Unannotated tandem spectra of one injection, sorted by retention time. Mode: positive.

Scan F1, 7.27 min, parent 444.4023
| m/z | rel. int. |
|---|---|
| 177.1570 | 255 |
| 249.2199 | 245 |
| 271.2635 | 294 |
| 284.1684 | 250 |
| 305.1737 | 255 |
| 311.2950 | 284 |
| 325.3085 | 382 |
| 374.2790 | 274 |
| 433.3745 | 245 |
| 444.4028 | 999 |

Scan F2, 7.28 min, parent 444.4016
| m/z | rel. int. |
|---|---|
| 76.0704 | 103 |
| 158.9653 | 87 |
| 233.2521 | 92 |
| 311.2940 | 201 |
| 315.1951 | 78 |
| 325.3015 | 120 |
| 409.2489 | 75 |
| 425.3241 | 75 |
| 442.3702 | 92 |
| 444.4009 | 999 |

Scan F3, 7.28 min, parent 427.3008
| m/z | rel. int. |
|---|---|
| 131.0153 | 273 |
| 178.0801 | 333 |
| 203.1891 | 306 |
| 235.2077 | 353 |
| 311.2915 | 846 |
| 377.2112 | 300 |
| 385.1718 | 546 |
| 410.2883 | 340 |
| 425.2109 | 999 |
| 427.2997 | 999 |

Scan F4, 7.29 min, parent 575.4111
| m/z | rel. int. |
|---|---|
| 207.1003 | 63 |
| 271.1519 | 71 |
| 283.2637 | 55 |
| 284.1851 | 74 |
| 518.2080 | 73 |
| 526.9848 | 54 |
| 528.3244 | 62 |
| 537.2645 | 55 |
| 565.4054 | 76 |
| 575.4087 | 999 |

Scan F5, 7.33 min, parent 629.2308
| m/z | rel. int. |
|---|---|
| 124.9744 | 177 |
| 185.0962 | 174 |
| 348.0746 | 184 |
| 377.2697 | 156 |
| 381.3632 | 143 |
| 455.3794 | 146 |
| 592.3165 | 190 |
| 606.7021 | 149 |
| 626.6016 | 184 |
| 629.2367 | 999 |

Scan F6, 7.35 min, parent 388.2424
| m/z | rel. int. |
|---|---|
| 75.0341 | 131 |
| 122.1491 | 104 |
| 142.9939 | 129 |
| 185.0987 | 120 |
| 271.2801 | 115 |
| 335.3047 | 122 |
| 350.3915 | 122 |
| 352.3315 | 109 |
| 380.4383 | 104 |
| 388.2443 | 999 |

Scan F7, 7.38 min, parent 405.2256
| m/z | rel. int. |
|---|---|
| 221.1747 | 171 |
| 229.2208 | 167 |
| 262.7945 | 167 |
| 269.1924 | 152 |
| 297.0472 | 193 |
| 325.2681 | 999 |
| 326.2721 | 241 |
| 374.2639 | 178 |
| 390.3037 | 156 |
| 405.2220 | 360 |

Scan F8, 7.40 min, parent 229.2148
| m/z | rel. int. |
|---|---|
| 103.0789 | 155 |
| 115.0789 | 237 |
| 125.0945 | 170 |
| 125.1279 | 98 |
| 135.1203 | 155 |
| 145.1319 | 232 |
| 158.9678 | 252 |
| 159.1374 | 247 |
| 219.0840 | 155 |
| 229.2164 | 999 |

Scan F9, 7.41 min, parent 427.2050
| m/z | rel. int. |
|---|---|
| 201.1516 | 177 |
| 287.2129 | 187 |
| 288.9290 | 154 |
| 367.2432 | 311 |
| 373.7942 | 174 |
| 383.2103 | 147 |
| 385.1618 | 177 |
| 409.2288 | 157 |
| 411.3292 | 157 |
| 427.2053 | 999 |

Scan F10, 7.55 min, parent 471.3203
| m/z | rel. int. |
|---|---|
| 131.0747 | 224 |
| 393.8943 | 246 |
| 438.2853 | 253 |
| 438.7737 | 227 |
| 453.3690 | 265 |
| 460.3368 | 227 |
| 468.2900 | 246 |
| 468.7878 | 436 |
| 469.2925 | 432 |
| 471.3155 | 999 |

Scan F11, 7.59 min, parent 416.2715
| m/z | rel. int. |
|---|---|
| 177.1094 | 18 |
| 183.9093 | 20 |
| 254.9268 | 19 |
| 288.9054 | 23 |
| 303.2991 | 23 |
| 318.1991 | 37 |
| 405.2947 | 35 |
| 405.7852 | 26 |
| 413.2748 | 19 |
| 416.2729 | 999 |

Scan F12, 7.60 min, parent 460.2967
| m/z | rel. int. |
|---|---|
| 254.1488 | 160 |
| 325.3083 | 218 |
| 339.3192 | 402 |
| 430.7145 | 141 |
| 449.3074 | 152 |
| 457.3094 | 157 |
| 458.3122 | 144 |
| 458.4195 | 386 |
| 458.5489 | 181 |
| 460.3004 | 999 |

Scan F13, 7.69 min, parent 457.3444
| m/z | rel. int. |
|---|---|
| 127.1195 | 999 |
| 187.1407 | 796 |
| 247.2318 | 813 |
| 311.2992 | 762 |
| 340.3384 | 965 |
| 385.1931 | 931 |
| 386.1977 | 745 |
| 419.3280 | 779 |
| 426.2114 | 762 |
| 454.3283 | 813 |

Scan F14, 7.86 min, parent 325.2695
| m/z | rel. int. |
|---|---|
| 96.0906 | 185 |
| 118.0745 | 155 |
| 159.9933 | 191 |
| 178.0747 | 165 |
| 251.1685 | 148 |
| 267.2658 | 155 |
| 285.2760 | 241 |
| 286.2893 | 185 |
| 323.2602 | 142 |
| 325.2715 | 999 |

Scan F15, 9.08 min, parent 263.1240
| m/z | rel. int. |
|---|---|
| 149.0688 | 364 |
| 191.9879 | 138 |
| 197.0204 | 214 |
| 221.1537 | 145 |
| 242.8695 | 295 |
| 243.0525 | 182 |
| 261.0225 | 232 |
| 261.1237 | 415 |
| 263.1271 | 999 |

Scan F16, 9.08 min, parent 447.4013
| m/z | rel. int. |
|---|---|
| 117.0924 | 615 |
| 157.1235 | 516 |
| 174.0105 | 648 |
| 226.9459 | 933 |
| 243.9467 | 505 |
| 313.3168 | 505 |
| 314.3120 | 999 |
| 381.3417 | 637 |
| 444.8094 | 560 |
| 445.3091 | 714 |

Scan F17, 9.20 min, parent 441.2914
| m/z | rel. int. |
|---|---|
| 226.9632 | 188 |
| 238.9001 | 203 |
| 297.0641 | 183 |
| 357.1670 | 277 |
| 382.2997 | 173 |
| 418.1546 | 198 |
| 424.4402 | 287 |
| 438.5145 | 188 |
| 439.3340 | 252 |
| 441.2940 | 999 |

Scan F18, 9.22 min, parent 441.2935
| m/z | rel. int. |
|---|---|
| 127.1056 | 529 |
| 212.2358 | 646 |
| 226.9515 | 573 |
| 305.1352 | 573 |
| 404.4233 | 544 |
| 425.4636 | 544 |
| 438.5063 | 676 |
| 439.2485 | 588 |
| 439.2944 | 661 |
| 439.5155 | 999 |

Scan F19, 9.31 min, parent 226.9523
| m/z | rel. int. |
|---|---|
| 95.0864 | 290 |
| 137.9716 | 410 |
| 143.9569 | 299 |
| 157.9830 | 265 |
| 158.9655 | 999 |
| 162.9929 | 384 |
| 175.1492 | 307 |
| 206.0046 | 51 |
| 225.0661 | 307 |
| 225.1826 | 282 |

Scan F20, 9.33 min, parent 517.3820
| m/z | rel. int. |
|---|---|
| 183.2107 | 165 |
| 190.0762 | 195 |
| 233.1130 | 207 |
| 234.1066 | 182 |
| 270.3298 | 178 |
| 298.3446 | 195 |
| 311.9243 | 169 |
| 441.3910 | 178 |
| 473.4785 | 229 |
| 517.3845 | 999 |

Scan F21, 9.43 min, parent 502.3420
| m/z | rel. int. |
|---|---|
| 158.9731 | 173 |
| 221.1484 | 119 |
| 226.9464 | 223 |
| 233.0003 | 163 |
| 322.2417 | 166 |
| 362.9386 | 122 |
| 491.3706 | 270 |
| 491.8394 | 179 |
| 499.3720 | 207 |
| 502.3486 | 999 |

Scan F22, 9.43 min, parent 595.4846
| m/z | rel. int. |
|---|---|
| 226.9487 | 999 |
| 255.1648 | 587 |
| 308.1786 | 537 |
| 312.3329 | 500 |
| 461.7600 | 699 |
| 493.3502 | 824 |
| 525.4352 | 637 |
| 543.4141 | 525 |
| 544.2635 | 612 |
| 593.4568 | 699 |

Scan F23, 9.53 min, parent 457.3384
| m/z | rel. int. |
|---|---|
| 87.1247 | 250 |
| 134.0629 | 328 |
| 173.1297 | 278 |
| 184.1442 | 300 |
| 249.9337 | 257 |
| 252.8749 | 300 |
| 345.2247 | 321 |
| 414.2715 | 300 |
| 455.3255 | 442 |
| 457.3416 | 999 |

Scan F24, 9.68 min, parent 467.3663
| m/z | rel. int. |
|---|---|
| 204.8095 | 105 |
| 296.3033 | 107 |
| 297.2153 | 94 |
| 326.3378 | 39 |
| 357.3290 | 84 |
| 373.9481 | 115 |
| 375.6936 | 115 |
| 403.2395 | 76 |
| 455.8164 | 68 |
| 467.3723 | 999 |

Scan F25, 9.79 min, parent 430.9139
| m/z | rel. int. |
|---|---|
| 97.0706 | 149 |
| 158.9652 | 168 |
| 226.9525 | 999 |
| 227.9593 | 153 |
| 294.9351 | 252 |
| 311.2932 | 271 |
| 362.9303 | 705 |
| 428.3634 | 175 |
| 429.3251 | 339 |
| 430.9120 | 164 |

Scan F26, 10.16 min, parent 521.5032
| m/z | rel. int. |
|---|---|
| 125.8859 | 783 |
| 188.9145 | 862 |
| 191.0680 | 803 |
| 270.3035 | 999 |
| 288.9185 | 783 |
| 458.7827 | 705 |
| 471.8600 | 979 |
| 485.2483 | 783 |
| 486.3055 | 901 |
| 497.0784 | 881 |

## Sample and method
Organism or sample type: Homo sapiens
MS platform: maXis
Study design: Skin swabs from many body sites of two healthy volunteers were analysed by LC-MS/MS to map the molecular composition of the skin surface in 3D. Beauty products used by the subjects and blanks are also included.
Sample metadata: material: skin swab; clinical group: healthy; method: electrospray ionization (positive), C18 reverse phase, maXis Impact; extract: ethanol-water (1:1)
Dataset: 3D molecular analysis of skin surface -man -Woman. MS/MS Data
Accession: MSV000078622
